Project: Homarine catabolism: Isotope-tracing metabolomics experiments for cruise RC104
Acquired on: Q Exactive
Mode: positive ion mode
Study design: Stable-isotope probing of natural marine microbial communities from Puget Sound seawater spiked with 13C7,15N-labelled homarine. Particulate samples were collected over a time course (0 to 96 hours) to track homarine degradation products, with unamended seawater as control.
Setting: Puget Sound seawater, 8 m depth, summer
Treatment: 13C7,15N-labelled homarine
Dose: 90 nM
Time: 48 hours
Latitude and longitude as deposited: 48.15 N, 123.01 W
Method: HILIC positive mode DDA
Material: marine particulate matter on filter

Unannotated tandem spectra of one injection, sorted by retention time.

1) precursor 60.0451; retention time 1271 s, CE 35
60.0451 100
60.0672 1
60.0815 1

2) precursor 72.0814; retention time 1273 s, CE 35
55.0550 15
57.0581 5
72.0814 100

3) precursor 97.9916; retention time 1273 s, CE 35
56.9655 100

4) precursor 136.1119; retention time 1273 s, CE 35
121.0886 2
136.1120 100

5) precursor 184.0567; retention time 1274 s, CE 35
117.0511 59
118.0350 42
135.0616 50
136.0455 33
136.9964 36
137.9972 94
143.0300 26
155.0066 47
156.0078 100
161.0135 43
161.0406 74
161.0588 19
179.0238 55
179.0512 25

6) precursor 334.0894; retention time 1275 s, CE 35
54.0858 4
98.9824 4
189.0296 4
216.9833 5
226.9268 4
270.0473 8
286.0418 9
288.0573 100
304.0511 5
306.0676 66
310.9143 11
311.0732 15
329.0828 9

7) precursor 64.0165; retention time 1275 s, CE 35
54.6182 100
64.0189 89

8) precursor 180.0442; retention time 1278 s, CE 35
56.9655 31
97.9917 20
116.0021 48
134.0125 100
134.9988 6
152.0230 24
153.0093 7
156.9805 5
157.0283 11
174.9845 5
174.9919 8

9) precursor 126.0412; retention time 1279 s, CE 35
83.0835 13
85.0514 21
101.0255 56
102.0223 100
103.0256 59
119.0358 38
120.0329 73
121.0152 73
121.0358 51

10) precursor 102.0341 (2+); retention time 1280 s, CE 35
56.9655 33
58.0658 8
60.9584 100
67.5105 12
72.0814 6
74.0607 19
74.0971 25
76.5157 6
78.9976 8
79.0185 40
88.0237 22
97.0080 76
120.0237 13
120.0325 6

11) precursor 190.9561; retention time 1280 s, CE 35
56.5393 4
59.9389 4
62.7184 4
99.2192 4
170.4974 4
190.9563 100

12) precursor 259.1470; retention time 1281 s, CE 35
209.9675 28
212.9323 28
212.9616 42
212.9761 100
212.9886 82
212.9991 20
220.1667 56
230.9325 45
230.9627 27
231.1740 22
235.9919 92
236.0038 31
236.9474 18
248.9433 32

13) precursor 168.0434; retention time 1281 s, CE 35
84.0118 9
100.0246 3
101.0253 3
102.0222 83
120.0326 68
122.0119 31
125.0378 3
126.0775 5
140.0222 13
143.0485 3
145.0276 100
163.0203 7
163.0380 36
168.0438 8

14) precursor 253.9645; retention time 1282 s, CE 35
119.9250 3
204.0255 3
212.9382 100
219.8477 6
219.8590 7
230.9487 99
248.9464 27
250.0715 3
253.9646 11

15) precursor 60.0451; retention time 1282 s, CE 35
60.0451 100
60.0673 1
60.0815 1

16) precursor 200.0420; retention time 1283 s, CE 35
113.1074 20
132.9658 19
134.0125 19
134.9632 16
135.9996 43
150.9763 61
152.9733 21
154.0102 60
159.0156 46
176.9517 16
176.9798 39
176.9883 23
177.0261 100
194.9864 64

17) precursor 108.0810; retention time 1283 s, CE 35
61.0601 3
81.0453 6
108.0811 100

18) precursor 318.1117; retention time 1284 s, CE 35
218.7469 9
219.0168 11
230.0332 12
248.0436 47
254.0331 22
268.0478 8
270.0641 18
272.0434 15
272.0795 15
288.0750 15
290.0902 75
295.0957 67
313.1064 100
318.1114 10

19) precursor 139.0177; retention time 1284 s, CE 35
56.9656 100
57.0559 8
58.9979 8
68.8789 7
79.0024 8
96.0730 7
97.9916 35
116.0020 26
119.0248 8
123.9408 8
134.0122 23

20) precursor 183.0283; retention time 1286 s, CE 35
118.9860 4
135.9918 4
135.9997 5
136.9963 82
153.0094 3
154.0099 6
155.0067 100
160.0121 26
178.0227 48
183.0283 4

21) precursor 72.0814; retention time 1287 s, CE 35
55.0550 15
56.0502 1
57.0580 5
72.0814 100

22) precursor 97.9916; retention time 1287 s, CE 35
56.9655 100

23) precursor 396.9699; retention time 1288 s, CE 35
93.9529 30
117.9554 31
119.0582 30
192.9894 59
211.0000 48
216.0052 50
239.0211 45
250.2920 32
261.7589 35
326.8863 100
356.0997 36
362.8285 34
370.8975 53

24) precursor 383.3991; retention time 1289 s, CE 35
73.0414 47
73.0564 41
80.8870 38
109.0819 38
142.9103 38
176.9523 38
193.1337 43
194.1780 33
199.0759 42
237.0068 34
248.9458 52
266.9570 100
282.9348 67
290.9238 47

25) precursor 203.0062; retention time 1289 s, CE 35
100.0247 40
118.0351 21
128.9536 100
144.9273 19
156.9674 13
156.9749 23
161.0962 32
174.9853 41
179.9814 30
179.9908 99
180.0116 13
197.9917 70
198.0015 82
203.0064 11

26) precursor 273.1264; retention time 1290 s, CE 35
55.0222 60
72.9953 57
115.0236 62
125.0431 59
144.0257 65
196.9826 61
208.9667 100
264.9254 75

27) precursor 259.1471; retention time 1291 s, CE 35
73.0545 18
73.0637 30
175.1116 18
209.9674 39
212.9616 17
212.9759 100
212.9883 72
220.7565 47
230.9327 43
231.1758 16
235.9917 77
236.0045 50
248.9427 30
253.9491 16

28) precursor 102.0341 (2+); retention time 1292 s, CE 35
56.9655 41
58.0658 14
60.9584 100
67.5105 12
74.0607 19
74.0971 24
76.5158 8
78.9976 9
79.0185 55
88.0236 30
90.5261 6
97.0080 79
97.0289 6
120.0238 17

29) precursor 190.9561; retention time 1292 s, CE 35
108.9046 6
172.9461 5
190.9562 100

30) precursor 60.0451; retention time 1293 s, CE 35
60.0451 100
60.0815 1

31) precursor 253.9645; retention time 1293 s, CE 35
212.9382 98
230.9487 100
248.9466 28
253.9652 16

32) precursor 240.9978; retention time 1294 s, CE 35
125.1074 13
132.9660 15
150.9764 32
168.9867 9
171.1127 23
173.9924 16
192.0031 7
194.9867 100
212.9879 26
212.9977 90
217.9695 35
218.0027 47
232.9462 8
236.0141 40

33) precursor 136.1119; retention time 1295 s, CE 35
121.0885 2
136.1120 100

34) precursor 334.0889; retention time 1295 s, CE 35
56.9655 4
91.9803 3
216.1300 17
216.1431 6
234.9946 4
239.1268 4
270.0472 7
286.0415 10
288.0574 100
304.0522 7
306.0679 79
310.9140 5
311.0736 10
329.0841 7

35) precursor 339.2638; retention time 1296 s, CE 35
57.0706 15
161.0963 40
216.8419 38
220.1332 27
234.1849 39
248.9467 11
259.1690 11
266.9579 34
276.1957 100
282.9340 13
286.9068 20
289.9404 18
304.9167 29
312.9061 20

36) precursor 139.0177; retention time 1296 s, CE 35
56.9655 100
63.0277 9
82.9667 7
86.9566 9
88.1230 8
93.9814 8
96.8732 9
97.9917 27
116.0022 27
134.0123 17

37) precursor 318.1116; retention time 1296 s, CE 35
201.0068 8
218.1579 7
219.0171 12
230.0332 15
248.0438 48
254.0332 26
270.0643 19
272.0436 16
272.0796 16
288.0746 17
290.0905 79
295.0960 72
313.1064 100
318.1122 11

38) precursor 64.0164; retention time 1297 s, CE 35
62.0143 100

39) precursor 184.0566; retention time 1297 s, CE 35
117.0511 58
118.0351 43
135.0614 48
136.0455 38
136.9963 36
137.9972 91
143.0301 22
155.0070 36
156.0077 100
161.0132 26
161.0406 70
178.9337 25
179.0236 59
179.0510 34

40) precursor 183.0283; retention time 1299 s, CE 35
110.0716 3
118.9862 3
135.9918 3
135.9997 4
136.9963 75
154.0101 4
155.0068 100
160.0122 29
178.0227 52

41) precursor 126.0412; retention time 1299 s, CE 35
64.0752 15
70.9567 17
84.9603 23
85.0514 31
101.0253 73
102.0222 100
103.0194 20
103.0256 70
119.0360 59
120.0147 17
120.0325 89
121.0152 85
121.0359 55

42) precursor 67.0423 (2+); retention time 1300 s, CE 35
65.4052 65
67.0423 100
69.5250 74
71.9360 68
72.4799 60
75.6628 62
79.2462 63
79.5805 56
86.5814 80
112.5141 58

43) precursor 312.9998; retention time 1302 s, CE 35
91.0546 100
134.9989 27
149.0234 32
153.0090 25
158.0149 43
176.0253 60
181.0309 19
199.0416 21
220.0013 47
271.9292 18
286.9073 58
289.9397 38
304.9161 68
307.9369 17

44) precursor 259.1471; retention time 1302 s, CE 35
149.8666 17
175.8354 18
209.9675 45
212.9321 26
212.9635 19
212.9762 100
212.9885 74
213.1633 16
220.7495 32
230.9327 45
230.9439 26
235.9919 87
236.0044 38
248.9440 21

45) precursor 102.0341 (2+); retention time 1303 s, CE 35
56.9655 35
58.0659 7
59.0611 6
60.9584 100
67.5105 16
70.0133 5
74.0606 16
74.0970 25
76.5157 13
78.9976 9
79.0184 55
88.0237 29
97.0080 91
120.0237 19

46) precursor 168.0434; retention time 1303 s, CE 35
84.0118 6
101.0253 4
102.0223 79
104.0015 4
120.0326 66
122.0118 36
125.0379 6
140.0036 3
140.0222 20
143.0482 3
145.0277 100
163.0199 7
163.0380 38
168.0434 14

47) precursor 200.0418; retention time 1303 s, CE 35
74.0973 14
132.9657 24
135.9914 23
135.9996 41
150.9763 52
152.9737 26
154.0101 46
159.0156 43
168.9870 16
176.9511 17
176.9805 23
176.9884 20
177.0262 100
194.9863 51

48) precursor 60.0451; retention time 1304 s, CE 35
60.0451 100
60.0815 1

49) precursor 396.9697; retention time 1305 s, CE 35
66.9556 18
67.0003 14
67.0678 14
83.0285 14
92.9907 14
127.8562 15
192.9898 17
198.9119 14
210.9997 14
214.2555 100
214.2689 71
216.0052 18
326.8858 44
370.8986 24

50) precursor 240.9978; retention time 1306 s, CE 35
125.1074 10
132.9657 14
150.9763 30
168.9868 8
171.1127 19
173.9922 18
194.9867 100
212.9879 27
212.9977 90
217.9695 37
218.0025 49
230.9990 9
232.9465 9
236.0144 40

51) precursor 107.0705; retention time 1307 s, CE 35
89.0796 100
91.0547 93
107.0727 84

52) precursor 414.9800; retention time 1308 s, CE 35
75.9234 35
100.8529 36
119.0858 100
159.1573 37
241.7669 34
301.9973 55
344.8842 79

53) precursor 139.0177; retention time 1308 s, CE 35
54.0136 8
56.9655 100
91.0458 10
97.9915 18
116.0020 36
132.9449 9
134.0124 17

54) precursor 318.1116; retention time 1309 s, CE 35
216.8390 14
219.0172 9
230.0329 12
248.0437 40
254.0330 23
268.0489 7
270.0642 18
272.0438 15
272.0798 13
288.0749 14
290.0904 75
295.0958 63
313.1064 100
318.1113 13

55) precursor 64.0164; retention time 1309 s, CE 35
54.5719 96
61.6450 100

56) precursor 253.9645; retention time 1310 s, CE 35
212.9382 100
230.9488 97
248.9463 25
253.9648 14

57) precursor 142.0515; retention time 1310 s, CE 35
57.9187 16
79.1001 19
96.0529 55
101.0252 27
119.0355 23
136.9967 100

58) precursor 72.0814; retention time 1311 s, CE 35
55.0550 16
57.0581 5
72.0815 100

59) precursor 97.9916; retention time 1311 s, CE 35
56.9655 100

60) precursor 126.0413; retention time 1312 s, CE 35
52.8925 11
79.1116 15
84.9603 28
85.0513 32
101.0255 58
102.0223 88
103.0195 17
103.0256 69
119.0360 49
120.0144 18
120.0327 100
121.0152 83
121.0360 59

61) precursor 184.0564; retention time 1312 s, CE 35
117.0512 43
118.0350 27
135.0616 33
136.0454 26
136.9962 30
137.9973 87
143.0301 22
155.0064 28
156.0077 100
161.0132 27
161.0407 72
161.0589 17
179.0239 45
179.0512 26

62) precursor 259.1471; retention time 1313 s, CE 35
209.9677 34
212.9322 20
212.9614 41
212.9763 100
212.9887 70
217.1585 20
220.7421 54
230.9430 24
232.9474 19
235.9711 21
235.9924 80
236.0040 26
248.9433 26
253.9696 21

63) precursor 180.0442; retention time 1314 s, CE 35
116.9885 4
134.9988 82
153.0093 100
158.0148 31
176.0253 48

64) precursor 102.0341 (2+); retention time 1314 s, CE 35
56.9655 31
58.0659 8
58.5053 5
60.9584 100
67.5106 17
74.0607 25
74.0970 29
76.5157 12
78.9977 6
79.0184 45
88.0236 36
97.0080 77
120.0237 20
120.0325 8

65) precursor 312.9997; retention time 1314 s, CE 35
91.0547 100
134.9990 21
149.0235 48
153.0097 24
158.0150 43
176.0255 52
181.0309 15
193.1343 13
199.0416 23
271.9293 24
286.9061 77
289.9400 50
304.9166 45
307.9377 16

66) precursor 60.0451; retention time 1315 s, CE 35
60.0451 100
60.0814 1

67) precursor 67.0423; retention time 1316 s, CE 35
52.5537 100

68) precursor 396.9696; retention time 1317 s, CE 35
75.9178 27
100.0732 28
157.8399 28
158.8979 34
192.9890 63
216.0049 33
219.0885 51
219.1006 62
279.7248 31
296.3400 28
301.7411 29
326.8858 100
350.1996 28
370.8983 37

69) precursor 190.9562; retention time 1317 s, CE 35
72.9332 5
82.8727 5
93.0849 5
99.0637 4
172.0483 4
180.0224 4
190.9562 100

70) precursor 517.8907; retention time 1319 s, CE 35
61.9839 59
64.0976 76
130.0410 78
131.1303 70
199.1874 81
266.9566 100
323.9604 81
336.9001 99
380.8917 95

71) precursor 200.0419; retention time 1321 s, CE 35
132.9658 30
134.0123 22
135.9915 16
135.9998 37
150.9764 52
152.9738 21
154.0102 42
159.0157 39
168.9872 20
176.9513 26
176.9799 39
176.9882 23
177.0260 100
194.9870 62

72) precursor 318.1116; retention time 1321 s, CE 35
219.0171 10
230.0327 15
248.0433 48
254.0327 27
268.0485 8
270.0641 22
272.0431 15
272.0800 14
288.0749 18
290.0903 77
294.9374 9
295.0956 66
313.1061 100
318.1120 13

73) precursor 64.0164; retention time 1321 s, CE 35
56.6156 100
60.3531 94

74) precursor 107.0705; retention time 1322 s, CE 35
54.3185 81
56.1363 99
73.0857 87
73.1010 91
73.1434 92
83.7583 93
86.4154 85
88.6749 100

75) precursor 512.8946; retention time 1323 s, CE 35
63.0310 37
114.9249 33
225.2027 46
264.2709 33
271.7137 36
272.9049 33
282.9345 100
288.7355 44
295.3689 43
358.8604 34
373.0161 36
399.8818 38

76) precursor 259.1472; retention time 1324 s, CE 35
50.8992 16
73.0403 18
130.8783 14
209.9672 42
212.9623 27
212.9758 100
212.9884 41
230.9321 26
235.9920 80
236.0043 34
248.9433 24

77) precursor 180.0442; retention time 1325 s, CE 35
116.9885 4
134.9988 82
153.0093 100
158.0148 32
176.0253 52

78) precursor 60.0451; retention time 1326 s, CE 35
60.0451 100
60.0815 1

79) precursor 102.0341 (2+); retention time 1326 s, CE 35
56.9655 34
57.0707 4
58.0658 5
60.9584 100
67.5105 16
74.0607 25
74.0970 21
76.5158 6
78.9976 6
79.0184 42
88.0236 30
97.0080 81
120.0237 20
120.0326 6

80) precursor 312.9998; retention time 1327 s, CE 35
91.0547 100
93.0646 15
134.9987 24
149.0234 28
153.0093 14
158.0146 43
176.0254 63
181.0304 27
199.0413 25
271.9294 25
271.9742 16
286.9056 83
289.9399 41
304.9162 70

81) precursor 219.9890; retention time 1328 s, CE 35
152.9651 9
161.0960 100
164.1073 4
170.9756 28
178.9628 14
196.9735 43
203.1068 9
219.9897 5

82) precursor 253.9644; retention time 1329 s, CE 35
212.9382 100
230.9486 94
248.9464 30
253.9645 9

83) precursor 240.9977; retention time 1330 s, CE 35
125.1074 10
132.9658 14
150.9763 29
168.9868 14
171.1127 23
173.9924 20
192.0026 8
194.9867 100
212.9879 24
212.9975 98
217.9695 33
218.0027 51
232.9458 7
236.0144 40

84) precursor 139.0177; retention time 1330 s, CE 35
56.9655 100
82.8750 10
97.9916 31
116.0021 23
134.0127 21

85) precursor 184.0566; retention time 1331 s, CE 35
117.0511 53
118.0352 25
135.0614 39
136.0455 23
136.9964 28
137.9974 75
143.0302 18
155.0069 38
156.0077 100
161.0132 37
161.0407 67
161.0591 17
179.0238 49
179.0511 25

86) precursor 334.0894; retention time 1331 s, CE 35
52.0477 5
67.9379 4
90.9206 4
159.1540 5
198.7851 4
216.9842 4
286.0413 10
288.0572 100
299.7025 4
304.0525 7
306.0677 76
310.9144 7
311.0726 14
329.0831 7

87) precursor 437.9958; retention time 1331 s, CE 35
62.0464 19
251.8470 20
274.9594 100
293.9560 23
326.2847 22
326.3067 24
340.2991 21

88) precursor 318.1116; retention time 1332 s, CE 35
219.0170 8
230.0326 13
248.0436 44
254.0330 19
268.0493 7
270.0642 21
272.0435 17
272.0797 19
288.0743 17
290.0902 82
294.9368 8
295.0956 79
313.1063 100
318.1120 12

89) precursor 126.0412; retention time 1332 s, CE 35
84.9604 22
85.0514 25
101.0255 55
102.0224 100
103.0196 18
103.0258 99
110.9733 16
119.0360 34
120.0327 68
121.0151 70
121.0360 68

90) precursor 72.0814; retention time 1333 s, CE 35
55.0550 14
57.0580 4
72.0814 100

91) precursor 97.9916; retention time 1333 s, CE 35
56.9655 100
